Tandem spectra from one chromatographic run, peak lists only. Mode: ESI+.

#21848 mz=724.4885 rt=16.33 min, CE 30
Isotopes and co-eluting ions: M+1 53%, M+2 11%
511.2429 100
567.3058 19
455.1786 9
512.2469 8
623.3652 4

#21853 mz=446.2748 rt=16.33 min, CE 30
88.1120 100
102.1277 51
159.9598 35
57.9393 34

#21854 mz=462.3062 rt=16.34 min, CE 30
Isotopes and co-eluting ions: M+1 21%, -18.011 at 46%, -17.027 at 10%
88.1120 100
169.0859 78
255.9794 63
102.1280 63
84.9854 54
207.9316 50

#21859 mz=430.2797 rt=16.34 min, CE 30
88.1121 100
339.2383 36
417.4700 30
73.9081 28

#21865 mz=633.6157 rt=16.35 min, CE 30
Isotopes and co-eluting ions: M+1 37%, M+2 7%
101.8687 100
627.1562 99
96.9018 90
95.0865 84

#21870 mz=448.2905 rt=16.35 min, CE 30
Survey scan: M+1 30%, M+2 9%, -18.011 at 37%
88.1122 100
99.0438 43
59.0603 31
187.1845 28

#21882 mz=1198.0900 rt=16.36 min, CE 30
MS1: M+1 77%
610.5387 100
611.5371 7
184.0729 7
1195.8391 7
948.7669 7
323.2385 5

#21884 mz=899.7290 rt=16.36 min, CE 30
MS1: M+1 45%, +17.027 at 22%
798.2822 100
175.9867 98
879.6094 93
455.6988 92
697.5416 91
735.8766 91
484.6622 91
842.0921 89
176.0544 88
361.7883 87
122.8852 87
739.2668 87
569.7851 86
291.1225 84
827.5192 84
364.6991 84
295.9376 83
672.0180 81

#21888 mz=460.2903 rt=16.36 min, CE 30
159.0656 100
88.1118 75
119.0854 67
383.3153 65
438.4823 32
59.0604 28
76.0264 25

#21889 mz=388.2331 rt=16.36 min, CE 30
88.1121 100
56.0145 26
52.8925 25
135.1566 25
151.0377 24
170.8431 24

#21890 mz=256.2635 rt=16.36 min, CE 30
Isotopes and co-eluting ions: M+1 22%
256.2638 100
181.0544 12
100.8707 10

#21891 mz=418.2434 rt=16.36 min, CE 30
88.1119 100
209.0256 68
74.9660 61
110.9859 58
73.0784 53
152.1221 53

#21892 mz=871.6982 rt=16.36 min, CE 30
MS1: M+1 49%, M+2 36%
116.0341 100
176.0543 94
158.0819 48
184.0737 48
144.0290 45
313.0983 45
301.1788 44
205.7960 41

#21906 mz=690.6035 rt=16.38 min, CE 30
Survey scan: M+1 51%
83.2323 100
80.1901 83
107.7377 75
79.0027 72
81.9649 72

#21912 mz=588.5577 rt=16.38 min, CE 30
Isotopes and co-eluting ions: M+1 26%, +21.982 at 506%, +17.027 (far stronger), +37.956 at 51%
346.3322 100
299.2573 76
422.1699 43
303.1776 40
99.8978 37
184.8426 36
343.1573 35
228.8112 31

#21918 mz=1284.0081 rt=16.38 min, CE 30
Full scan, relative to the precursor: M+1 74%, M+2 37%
617.3368 100
828.7975 91
137.0867 74
144.1521 73

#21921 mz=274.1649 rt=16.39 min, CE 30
239.1275 100
113.0591 76
156.9110 63
72.9940 62
194.1478 57

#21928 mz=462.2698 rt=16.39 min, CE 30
88.1120 100
102.1278 71
325.0403 55
277.2092 52
459.2882 51
59.0603 49
129.0874 48
57.0330 45

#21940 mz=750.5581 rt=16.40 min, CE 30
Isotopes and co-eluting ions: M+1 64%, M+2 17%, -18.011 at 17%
88.1119 100
184.0732 11
728.9758 6
281.1402 5

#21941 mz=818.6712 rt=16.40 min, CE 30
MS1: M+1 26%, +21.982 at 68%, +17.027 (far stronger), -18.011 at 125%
184.0729 100
638.6157 37
268.2646 24
438.4444 24
120.9579 23
440.3209 21
97.1026 18

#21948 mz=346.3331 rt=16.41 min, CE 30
346.3303 100
107.0128 92
59.0604 88
166.1050 75

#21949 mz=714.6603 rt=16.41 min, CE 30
113.0600 100
447.3456 35

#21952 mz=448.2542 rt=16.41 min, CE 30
88.1119 100
126.5086 21
68.0321 20
59.0600 19
98.6953 19

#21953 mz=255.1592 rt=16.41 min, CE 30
86.2404 100
99.0441 87
225.5979 85
141.6670 84
57.7670 82
54.5868 76
64.3549 76
51.8522 75

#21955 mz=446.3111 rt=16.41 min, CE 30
88.1120 100
59.0604 45
307.3838 32
187.1476 26

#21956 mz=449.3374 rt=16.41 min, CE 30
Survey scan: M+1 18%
59.0603 100
88.1121 28

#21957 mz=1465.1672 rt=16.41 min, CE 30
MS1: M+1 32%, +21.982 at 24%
604.5741 100
578.5637 83
577.5607 72
579.5592 66
184.0749 53
605.5765 48
603.5699 47
298.8494 35

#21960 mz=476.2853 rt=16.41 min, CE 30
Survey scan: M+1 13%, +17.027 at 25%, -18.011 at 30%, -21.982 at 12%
59.0604 100
113.0604 95
88.1121 94
128.1451 81

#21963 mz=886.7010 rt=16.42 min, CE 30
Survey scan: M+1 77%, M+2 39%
184.0733 100
210.4627 12

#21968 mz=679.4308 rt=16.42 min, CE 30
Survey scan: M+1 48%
511.2431 100
455.1813 20
512.2479 7
567.3058 4
399.1186 3
238.0390 2
444.2079 2
174.0230 2
582.4047 2

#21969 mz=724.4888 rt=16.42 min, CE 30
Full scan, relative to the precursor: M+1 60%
511.2451 100
126.3335 14
118.4326 14
120.0566 13
135.5582 12
286.6077 12
83.2757 12

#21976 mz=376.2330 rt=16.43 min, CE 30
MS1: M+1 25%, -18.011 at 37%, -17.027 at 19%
88.1120 100
59.0604 37
266.0246 32
79.9485 29

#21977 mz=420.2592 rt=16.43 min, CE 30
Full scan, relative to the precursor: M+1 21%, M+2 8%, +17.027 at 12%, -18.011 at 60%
107.4590 100
116.5906 97
112.3071 96
123.0803 94
151.7195 92
114.0264 83

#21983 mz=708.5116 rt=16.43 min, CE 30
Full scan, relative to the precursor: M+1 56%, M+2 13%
495.2664 100
551.3278 95
607.3928 76
663.4509 39
439.2039 14
496.2710 9

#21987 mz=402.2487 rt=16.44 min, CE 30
88.1119 100
102.1278 44
59.0602 42
145.0919 28
306.0923 26

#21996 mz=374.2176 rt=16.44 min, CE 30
88.1123 100
74.0966 39
93.0810 34
75.9177 31

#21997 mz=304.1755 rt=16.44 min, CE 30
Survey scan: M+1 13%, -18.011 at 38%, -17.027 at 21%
50.1950 100
185.9727 94
282.0819 91
100.7857 81

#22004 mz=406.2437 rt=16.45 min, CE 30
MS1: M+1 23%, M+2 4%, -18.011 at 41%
88.1122 100
113.0601 56
330.9152 46
55.9384 46

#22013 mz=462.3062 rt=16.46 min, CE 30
88.1120 100
102.1278 61
164.1090 25
82.3428 24

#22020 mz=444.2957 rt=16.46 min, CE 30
88.1118 100
59.0603 53
99.2537 42
102.1275 39
102.5415 31

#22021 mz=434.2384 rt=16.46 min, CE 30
88.1119 100
74.0965 44
59.0605 44
414.6517 31
390.3948 30
399.7393 28
175.9909 27
364.4354 26

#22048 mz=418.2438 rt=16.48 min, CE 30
88.1121 100
97.0650 28
61.2121 27
326.9108 27

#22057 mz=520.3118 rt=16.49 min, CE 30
88.1122 100
210.3476 49
122.6928 45
62.3433 41
134.1746 38
55.5283 37
107.1179 36

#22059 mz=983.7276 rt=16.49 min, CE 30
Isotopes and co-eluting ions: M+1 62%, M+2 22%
666.6423 100
282.0748 47
268.2629 39
300.0854 31
684.6517 22
156.0428 21
867.4931 19
963.3958 18
250.2526 18
237.7490 15

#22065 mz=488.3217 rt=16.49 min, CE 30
88.1121 100
102.1274 34
128.8286 26
116.8522 23

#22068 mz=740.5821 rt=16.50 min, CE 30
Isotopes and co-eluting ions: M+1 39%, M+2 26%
578.5647 100
698.5198 97
159.1006 89
201.1647 79
498.2462 78
106.9298 71

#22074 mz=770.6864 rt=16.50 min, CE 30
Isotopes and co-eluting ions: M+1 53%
88.1119 100
250.2529 30
268.2640 4
590.5867 3
238.2538 3
572.5798 2

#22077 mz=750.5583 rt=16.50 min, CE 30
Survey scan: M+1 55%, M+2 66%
88.1120 100
171.2974 3
90.8544 3
209.1564 3

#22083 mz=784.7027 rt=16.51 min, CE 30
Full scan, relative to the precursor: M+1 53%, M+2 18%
102.1275 100
184.0736 7
251.2578 3
117.9914 3

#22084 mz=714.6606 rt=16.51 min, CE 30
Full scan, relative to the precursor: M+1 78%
636.8722 100
108.1030 95
238.1325 95
228.2476 90

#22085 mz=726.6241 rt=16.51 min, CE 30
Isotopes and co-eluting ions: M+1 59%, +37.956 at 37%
113.0598 100
173.0803 24
425.8298 21
440.4748 20

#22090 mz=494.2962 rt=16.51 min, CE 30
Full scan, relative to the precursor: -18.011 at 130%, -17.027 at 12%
439.5087 100
78.4408 97
125.8130 91
356.4999 81
228.1074 81
87.5081 78
327.8845 78

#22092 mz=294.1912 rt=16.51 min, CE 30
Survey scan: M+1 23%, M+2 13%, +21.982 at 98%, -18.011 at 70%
123.7432 100
52.7568 88
122.0957 84
129.4717 83
65.5264 80
164.5033 77

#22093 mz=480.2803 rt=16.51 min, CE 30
88.1119 100
467.2726 37
111.1520 35
76.9718 33
151.8388 31

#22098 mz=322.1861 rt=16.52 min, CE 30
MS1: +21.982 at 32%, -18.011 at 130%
295.2525 100
222.5211 97
126.0011 97
74.6962 91
86.8340 90

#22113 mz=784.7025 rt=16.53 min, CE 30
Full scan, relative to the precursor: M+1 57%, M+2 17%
184.0732 100
705.5652 9
340.1820 5
646.5862 5
185.0780 3
86.0963 3
674.0981 3
102.1279 2
104.1083 2
116.1156 2
271.7369 2
428.4960 2

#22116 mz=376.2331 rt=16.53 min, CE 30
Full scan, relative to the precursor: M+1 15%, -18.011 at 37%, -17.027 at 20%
88.1120 100
149.5189 81
88.7917 80
80.6075 73
97.0644 73
147.5349 69
52.5366 68
73.2533 68
59.9683 67

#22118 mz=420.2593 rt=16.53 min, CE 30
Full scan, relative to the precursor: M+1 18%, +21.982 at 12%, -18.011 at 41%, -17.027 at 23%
55.4822 100
99.0439 84
115.9582 81
133.7301 73

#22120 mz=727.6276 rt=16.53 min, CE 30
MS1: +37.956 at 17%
113.0598 100
173.0809 74
94.1424 47
113.0128 39

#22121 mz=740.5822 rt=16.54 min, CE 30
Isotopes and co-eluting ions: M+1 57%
159.1026 100
176.7472 69
205.6823 65
90.5422 62
317.1584 58

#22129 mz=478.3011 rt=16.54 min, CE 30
88.1119 100
114.1632 9
53.3523 9
209.7165 8
144.5102 8
203.3649 8
216.8506 8
97.2921 8
144.4955 8

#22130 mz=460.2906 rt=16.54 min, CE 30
159.0656 100
383.3159 84
119.0856 57
443.2157 42
102.1280 38
88.1118 34
70.9577 28

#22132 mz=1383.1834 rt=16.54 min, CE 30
518.6581 100
522.3586 81
389.0042 80
295.0231 77

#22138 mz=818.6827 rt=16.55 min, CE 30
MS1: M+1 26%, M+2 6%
184.0733 100
185.0766 12
86.0963 3

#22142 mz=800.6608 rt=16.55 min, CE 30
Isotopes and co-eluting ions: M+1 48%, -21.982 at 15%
184.0731 100
250.2527 80
602.5877 22
238.2529 19
268.2635 8
659.5945 8
620.6013 8
604.5988 6
251.2561 5
250.2842 5
588.3417 4
95.0857 4
185.0761 3
118.1232 3
216.7925 3
193.1809 3
124.9992 3
590.5896 3

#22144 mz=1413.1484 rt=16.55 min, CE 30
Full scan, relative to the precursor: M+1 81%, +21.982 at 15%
339.2903 100
340.2938 32
392.2924 22
393.2954 15
364.9151 8
269.3368 8

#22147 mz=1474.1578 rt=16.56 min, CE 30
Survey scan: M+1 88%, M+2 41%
603.5703 100
339.2887 47
589.5513 16
307.3015 15
184.0742 12
1159.0790 9
750.1833 9
385.1440 9
179.2181 7

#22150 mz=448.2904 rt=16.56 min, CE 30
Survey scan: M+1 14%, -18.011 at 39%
88.1118 100
99.0440 59
420.8802 40
211.8407 37

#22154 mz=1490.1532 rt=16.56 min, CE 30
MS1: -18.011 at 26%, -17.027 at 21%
619.5658 100
620.5675 76
339.2895 56
340.2931 20
392.2932 13
393.3014 8
723.7414 8
1211.7717 7
224.1389 6
184.0725 6

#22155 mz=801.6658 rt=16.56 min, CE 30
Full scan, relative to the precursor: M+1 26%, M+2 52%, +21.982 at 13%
184.0731 100
250.2529 17
251.2563 11
603.5932 7
185.0774 6
238.2524 2
591.5833 2
118.8888 2
86.0966 2

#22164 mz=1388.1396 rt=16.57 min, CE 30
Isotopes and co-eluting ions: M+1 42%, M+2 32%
228.4412 100
177.6381 100
184.0732 96
207.7801 86

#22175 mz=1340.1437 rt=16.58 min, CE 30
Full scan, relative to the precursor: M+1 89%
339.2890 100
392.2920 23
589.5551 7
1185.6438 6

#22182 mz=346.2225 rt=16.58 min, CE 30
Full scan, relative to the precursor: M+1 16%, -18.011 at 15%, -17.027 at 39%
102.7431 100
101.0604 92
51.4697 88
80.4363 88
53.7223 82
54.2812 77
68.6732 76

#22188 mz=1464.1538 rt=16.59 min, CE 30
339.2896 100
340.2923 95
341.2968 42
392.2926 22
393.2969 20
394.3014 10
342.2976 9
184.0736 8
307.2988 7
339.3415 7
322.6608 6
285.0926 6
590.5506 6
1129.0908 5
741.4953 5
207.9747 5
295.3214 5

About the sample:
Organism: Caenorhabditis elegans
Mass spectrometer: Thermo Orbitrap ID-X Tribrid
Genotype: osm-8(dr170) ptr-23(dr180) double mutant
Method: positive mode lipidomics, C18
Medium: NGM plates with OP50, 51 mM NaCl
Material: whole worms (day 1 adults)
Time: day 1 adult
Sample: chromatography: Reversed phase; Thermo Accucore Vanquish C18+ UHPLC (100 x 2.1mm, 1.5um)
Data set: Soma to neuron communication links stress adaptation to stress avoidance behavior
